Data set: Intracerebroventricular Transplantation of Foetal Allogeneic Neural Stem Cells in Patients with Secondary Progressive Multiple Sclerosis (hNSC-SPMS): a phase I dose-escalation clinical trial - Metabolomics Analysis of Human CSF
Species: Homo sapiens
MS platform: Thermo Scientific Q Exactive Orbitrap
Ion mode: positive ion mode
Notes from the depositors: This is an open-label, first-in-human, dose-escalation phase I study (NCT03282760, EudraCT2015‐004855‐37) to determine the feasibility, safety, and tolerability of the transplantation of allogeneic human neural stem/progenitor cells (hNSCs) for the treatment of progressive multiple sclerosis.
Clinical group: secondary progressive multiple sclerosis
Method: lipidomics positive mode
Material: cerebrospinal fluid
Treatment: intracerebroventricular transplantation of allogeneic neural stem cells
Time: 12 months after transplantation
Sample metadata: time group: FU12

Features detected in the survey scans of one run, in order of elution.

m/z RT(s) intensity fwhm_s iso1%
271.0650 72 1.3e5 7 -
247.0117 72 1.2e5 7 -
255.1075 72 1.2e5 7 -
291.0555 72 1.1e5 6 -
166.0514 72 9.9e4 79 -
291.0377 72 9.8e4 6 -
176.9846 72 8.8e4 6 -
345.1019 72 8.6e4 6 -
272.0476 72 8.5e4 9 -
286.0088 72 6.4e4 9 -
327.1467 72 6.1e4 11 -
168.1020 72 5.6e4 76 -
437.2724 72 5.1e4 29 -
154.0973 72 4.9e4 61 -
333.0847 72 4.8e4 10 -
202.1286 72 4.6e4 64 -
263.2366 72 3.8e4 19 -
260.0802 72 3.7e4 37 -
192.0910 73 2.7e5 5 -
284.0289 73 2.6e5 7 -
373.0804 73 2.5e5 7 -
267.0341 73 2.5e5 6 -
152.0235 73 2.4e5 5 -
153.0032 73 2.3e5 5 -
266.9977 73 2.3e5 7 -
208.0311 73 2.2e5 7 -
253.0160 73 2.1e5 6 -
472.1025 73 2.0e5 5 -
170.0340 73 2.0e5 5 -
193.0500 73 1.8e5 5 -
251.0029 73 1.7e5 6 -
303.0546 73 1.7e5 7 -
177.1258 73 1.6e5 7 -
153.0208 73 1.4e5 6 -
171.0313 73 1.3e5 5 -
449.0493 73 1.3e5 5 -
433.0622 73 1.3e5 7 -
134.6399 73 9.5e4 6 -
265.0185 73 8.7e4 6 -
208.0396 73 8.7e4 7 -
438.6148 73 8.4e4 7 -
290.0584 73 8.1e4 7 -
253.1455 73 8.1e4 9 -
344.0878 73 7.2e4 6 -
396.0694 73 6.8e4 9 -
273.0270 73 6.5e4 6 -
345.0668 73 6.5e4 10 -
184.0454 73 6.3e4 24 -
447.1642 73 6.3e4 6 -
178.4756 73 6.0e4 5 -
439.1876 73 5.4e4 11 -
366.2997 73 5.1e4 28 -
358.3028 73 4.5e4 14 -
521.1360 73 4.3e4 60 -
671.2173 73 4.2e4 56 -
310.0953 73 4.2e4 5 -
375.0768 73 4.1e4 7 -
461.2888 73 4.1e4 28 -
200.0229 73 3.9e4 56 -
279.1478 73 3.7e4 30 -
328.0905 73 3.0e4 31 -
435.0546 74 2.5e5 5 30
140.0017 74 2.0e5 93 -
280.2632 74 1.6e5 9 -
361.0074 74 1.4e5 5 -
473.0808 74 1.1e5 5 -
320.2559 74 9.6e4 14 -
533.1381 74 9.2e4 5 -
382.0438 74 9.1e4 6 -
298.2738 74 9.0e4 9 -
455.2533 74 8.7e4 6 -
288.2528 74 8.2e4 9 -
308.1161 74 7.2e4 11 -
401.0747 74 7.1e4 9 -
237.0790 74 6.9e4 9 -
489.0576 74 6.3e4 5 -
397.2004 74 5.6e4 5 -
241.2159 74 5.0e4 56 -
204.1163 74 4.7e4 24 -
158.9723 74 4.0e4 21 -
161.0657 75 1.8e5 128 -
390.3204 75 1.6e5 6 -
411.2499 75 1.5e5 8 -
431.3473 75 1.0e5 9 -
397.2923 75 8.5e4 14 -
374.2977 75 7.0e4 6 -
479.3192 75 5.7e4 42 -
597.2000 75 4.7e4 55 -
377.1956 75 3.8e4 28 -
139.1228 75 3.4e4 34 -
342.0711 77 5.6e4 47 -
166.0543 77 3.5e4 14 -
269.2471 78 5.8e4 25 -
288.9919 78 3.7e4 13 -
426.9869 78 2.9e4 5 -
186.0793 79 2.3e5 103 -
322.9894 79 4.6e4 16 -
183.0114 79 2.5e4 9 -
389.0153 80 5.0e4 15 -
349.0003 80 4.9e4 15 -
335.1250 80 4.9e4 16 -
330.0084 80 4.1e4 13 -
262.1495 80 3.7e4 14 -
204.9932 80 3.2e4 11 -
249.1846 80 3.2e4 9 -
210.1200 80 3.1e4 15 -
160.0453 80 2.8e4 15 -
313.1432 82 5.1e4 30 -
361.1014 82 3.4e4 13 -
576.1052 82 2.5e4 5 -
496.3392 83 9.9e4 11 -
486.0944 83 9.5e4 8 -
200.2008 83 6.5e4 8 -
279.2316 83 6.3e4 16 -
274.2738 83 4.4e4 33 -
368.3156 83 4.3e4 14 -
260.0802 83 3.1e4 11 -
271.2264 83 2.8e4 13 -
505.0862 83 2.8e4 9 -
432.2373 83 2.5e4 14 -
185.1283 83 2.5e4 10 -
163.0633 83 2.3e4 8 -
296.2583 84 1.6e5 14 19
301.1405 84 1.1e5 9 -
279.1589 84 1.1e5 18 -
209.0808 84 5.6e4 13 -
670.2175 84 5.6e4 41 -
354.3112 84 5.1e4 14 -
228.2320 84 4.9e4 11 -
404.9926 84 4.7e4 16 -
303.0771 84 4.3e4 15 -
248.0046 84 4.1e4 13 -
390.2974 84 3.7e4 9 -
201.0626 84 3.5e4 15 -
179.0762 84 3.5e4 15 -
230.2475 84 3.4e4 24 -
267.1713 84 3.3e4 9 -
467.2616 84 2.8e4 32 -
642.2093 84 2.6e4 14 -
611.1662 84 2.3e4 6 -
348.0386 84 2.0e4 6 -
205.0858 85 6.9e4 16 -
350.3051 85 6.3e4 21 -
226.1090 85 5.5e4 59 -
200.9965 85 3.9e4 51 -
211.1439 85 3.7e4 65 -
255.2315 85 3.4e4 60 -
286.0781 85 3.0e4 13 -
198.9888 85 2.9e4 10 -
539.1276 87 1.0e5 5 -
251.1636 87 8.0e4 34 -
278.2476 87 6.1e4 10 -
449.0964 87 4.1e4 11 -
670.2418 87 3.4e4 13 -
203.0931 87 3.1e4 14 -
273.1672 87 3.1e4 14 -
474.2677 87 3.0e4 14 -
561.1099 88 2.3e5 6 41
521.1176 88 1.9e5 8 41
597.1801 88 1.6e5 5 -
487.0922 88 1.5e5 10 -
577.0841 88 9.9e4 6 -
488.0928 88 8.3e4 14 -
465.1094 88 7.0e4 6 -
503.0659 88 4.9e4 5 -
158.0488 88 4.4e4 75 -
503.1060 88 3.3e4 8 -
167.1542 88 3.1e4 13 -
285.2421 89 2.7e5 6 -
385.2429 89 2.0e5 5 -
618.1002 89 2.0e5 5 41
241.0857 89 1.7e5 79 -
303.2525 89 1.6e5 4 -
219.0300 89 5.5e4 25 -
426.3683 89 4.3e4 16 -
489.0893 89 2.9e4 9 -
392.3130 89 2.9e4 8 -
284.9721 89 2.6e4 14 -
526.4305 89 2.5e4 8 -
376.3179 90 1.3e5 10 -
669.2203 90 1.0e5 81 -
297.2033 90 6.6e4 8 -
133.0122 92 1.3e5 5 -
296.9428 92 9.4e4 16 -
633.1513 92 7.6e4 9 -
545.1199 93 2.4e5 5 -
418.1246 93 1.7e5 11 -
546.1211 93 1.6e5 5 -
339.2887 93 1.3e5 15 -
345.1017 93 1.1e5 11 -
147.0624 93 1.1e5 5 -
523.0682 93 1.0e5 6 -
415.0717 93 9.6e4 7 -
505.1769 93 6.6e4 44 -
291.0378 93 6.5e4 12 -
230.9805 94 2.7e5 8 -
153.0032 94 2.6e5 8 -
192.9795 94 2.6e5 7 -
194.0298 94 2.6e5 7 -
308.0255 94 2.3e5 7 -
288.0783 94 2.3e5 10 -
177.1257 94 2.2e5 8 -
193.0500 94 2.1e5 6 -
265.0185 94 2.0e5 9 -
253.0159 94 2.0e5 8 -
253.9962 94 2.0e5 6 -
235.1177 94 1.8e5 7 -
125.1004 94 1.8e5 10 -
254.0139 94 1.8e5 7 -
134.6396 94 1.5e5 10 -
345.0669 94 1.4e5 8 -
438.6147 94 1.2e5 10 -
271.0654 94 1.2e5 10 -
286.0089 94 1.2e5 7 -
247.0117 94 1.1e5 7 -
194.0704 94 1.1e5 7 -
178.4756 94 1.0e5 7 -
339.0924 94 1.0e5 7 -
176.9848 94 9.6e4 6 -
329.0352 94 9.3e4 11 -
206.0444 94 8.0e4 6 -
291.0557 94 7.9e4 11 -
177.1018 94 7.4e4 5 -
308.1158 94 6.4e4 10 -
171.1126 94 5.4e4 25 -
383.0462 94 4.7e4 48 -
357.2995 95 2.6e5 16 32
170.0340 95 2.6e5 7 -
230.9980 95 2.5e5 8 -
270.0680 95 1.9e5 7 -
194.0472 95 1.9e5 7 -
415.0872 95 1.8e5 11 -
289.0760 95 1.5e5 11 -
268.0887 95 1.5e5 10 -
208.0398 95 1.1e5 10 -
267.9981 95 1.1e5 10 -
272.0476 95 1.1e5 7 -
290.0582 95 1.0e5 12 -
268.0341 95 9.4e4 9 -
632.1898 95 8.2e4 21 -
327.1468 95 7.5e4 12 -
176.0191 95 6.9e4 6 -
158.1174 95 4.6e4 77 -
263.2367 97 2.0e5 9 -
374.3017 97 1.6e5 7 -
295.1750 97 1.0e5 10 -
344.0874 97 7.8e4 17 -
489.0570 97 7.7e4 7 -
223.1573 97 7.4e4 11 -
297.2268 97 7.2e4 12 -
203.0763 97 5.4e4 33 -
140.9856 97 4.2e4 63 -
375.0590 97 3.9e4 15 -
187.1440 97 3.9e4 30 -
413.0727 98 2.3e5 4 -
357.0497 98 2.2e5 17 33
361.0070 98 2.1e5 7 -
435.0545 98 1.6e5 7 -
382.0436 98 1.5e5 10 -
473.0813 98 1.4e5 8 -
239.0759 98 1.3e5 4 -
471.0600 98 1.3e5 12 -
401.0750 98 1.2e5 12 -
448.1845 98 1.2e5 5 -
397.2924 98 1.1e5 13 -
298.2739 98 9.8e4 12 -
326.9649 98 9.1e4 10 -
411.2500 98 8.8e4 12 -
419.0851 98 7.7e4 7 -
356.3269 98 7.3e4 7 -
245.2259 98 7.0e4 5 -
263.1336 98 6.4e4 74 -
441.2244 98 6.4e4 11 -
324.0572 98 5.8e4 8 -
611.1665 98 4.6e4 11 -
373.2942 99 2.5e5 13 -
390.3206 99 2.0e5 11 -
589.3268 99 1.6e5 4 -
531.2736 99 1.5e5 4 -
431.3475 99 1.3e5 6 -
482.1361 99 1.0e5 9 -
167.0483 99 7.8e4 15 -
241.0357 99 4.4e4 11 -
419.2616 100 5.6e4 48 -
269.2471 100 4.5e4 7 -
284.2945 100 4.1e4 15 -
324.2894 100 3.3e4 7 -
326.0934 101 7.6e4 20 -
265.1677 101 5.0e4 7 -
367.0700 101 4.0e4 7 -
387.3100 103 2.1e5 5 -
613.1457 103 9.6e4 6 -
262.9812 103 8.2e4 18 -
158.9724 103 5.0e4 14 -
186.9952 103 4.0e4 10 -
635.1281 104 2.4e5 8 52
447.0996 104 1.7e5 11 33
185.0820 104 1.6e5 47 -
595.1361 104 1.5e5 8 47
651.1018 104 1.2e5 6 -
485.2722 104 5.0e4 6 -
239.1486 104 4.0e4 12 -
210.1202 104 3.5e4 10 -
299.2575 105 7.4e4 18 -
419.2422 105 6.2e4 49 -
344.9844 105 5.5e4 6 -
218.1063 105 4.5e4 10 -
205.0857 105 4.0e4 12 -
262.1494 105 3.3e4 9 -
376.3176 106 2.8e5 6 -
496.3397 106 1.5e5 6 -
539.1283 106 1.4e5 4 -
561.1097 106 1.1e5 8 57
597.1807 106 9.4e4 9 -
350.3052 106 7.6e4 14 -
341.3048 106 6.6e4 20 -
297.2782 106 5.8e4 5 -
468.3891 106 5.4e4 5 -
203.0874 106 3.3e4 6 -
413.2748 108 2.4e5 5 -
521.1174 108 2.1e5 14 -
265.2521 108 2.0e5 6 -
337.3288 108 1.3e5 17 -
522.1176 108 1.2e5 14 -
159.0326 108 9.8e4 77 -
228.2320 108 7.0e4 11 -
199.0388 108 3.1e4 10 -
200.9963 109 4.0e4 14 -
207.0263 110 1.8e5 5 -
267.9979 110 1.5e5 11 -
329.0351 110 1.3e5 15 -
173.1283 110 8.4e4 12 -
267.9903 110 8.1e4 9 -
228.1593 110 5.6e4 85 -
522.3548 111 1.3e5 8 -
170.1174 111 1.0e5 168 -
422.1332 113 2.2e5 9 -
385.2428 113 2.1e5 9 -
185.0856 113 8.2e4 86 -
437.2718 113 7.5e4 28 -
632.1898 113 7.2e4 9 -
325.0220 113 7.1e4 25 -
290.0577 113 6.9e4 11 -
265.0188 114 2.4e5 10 27
248.9872 114 2.3e5 6 -
265.0887 114 2.0e5 13 -
252.0346 114 2.0e5 11 -
303.2527 114 1.4e5 9 -
704.2110 114 1.2e5 47 -
270.9749 114 1.0e5 9 -
291.0379 114 8.4e4 11 -
523.1155 114 7.8e4 15 -
208.0311 115 2.5e5 13 -
303.0545 115 2.5e5 7 -
212.0805 115 2.4e5 9 -
230.9804 115 2.2e5 9 -
230.9979 115 2.1e5 7 -
266.0865 115 2.0e5 13 -
152.0235 115 2.0e5 6 -
192.9797 115 1.9e5 11 -
289.0761 115 1.7e5 7 -
177.1254 115 1.7e5 7 -
288.0787 115 1.7e5 12 -
170.0340 115 1.7e5 7 -
433.0834 115 1.7e5 12 -
308.0253 115 1.6e5 12 -
193.0500 115 1.5e5 10 -
153.0031 115 1.4e5 9 -
147.0623 115 1.4e5 17 -
134.6395 115 1.4e5 9 -
345.0671 115 1.3e5 7 -
208.0398 115 1.3e5 10 -
371.3039 115 1.2e5 15 -
270.0682 115 1.2e5 11 -
253.0163 115 1.2e5 10 -
235.1176 115 1.2e5 7 -
171.0312 115 1.1e5 5 -
462.8536 115 1.1e5 6 -
194.0298 115 1.1e5 7 -
176.9846 115 1.1e5 9 -
271.0655 115 1.0e5 10 -
438.6156 115 9.9e4 10 -
327.0564 115 9.5e4 13 -
178.4757 115 9.2e4 7 -
291.0556 115 8.1e4 7 -
143.0550 115 8.1e4 38 -
221.0843 115 8.0e4 11 -
272.0473 115 7.6e4 12 -
234.0065 115 6.8e4 9 -
238.0779 116 1.9e5 9 -
239.0758 116 1.8e5 9 -
500.1280 116 1.7e5 5 -
522.2040 116 1.7e5 6 -
506.0873 116 1.7e5 32 -
181.0709 116 1.5e5 5 -
254.0138 116 1.3e5 5 -
482.4043 116 1.1e5 15 -
286.0089 116 1.1e5 17 -
253.9961 116 8.9e4 7 -
438.3784 116 8.3e4 16 -
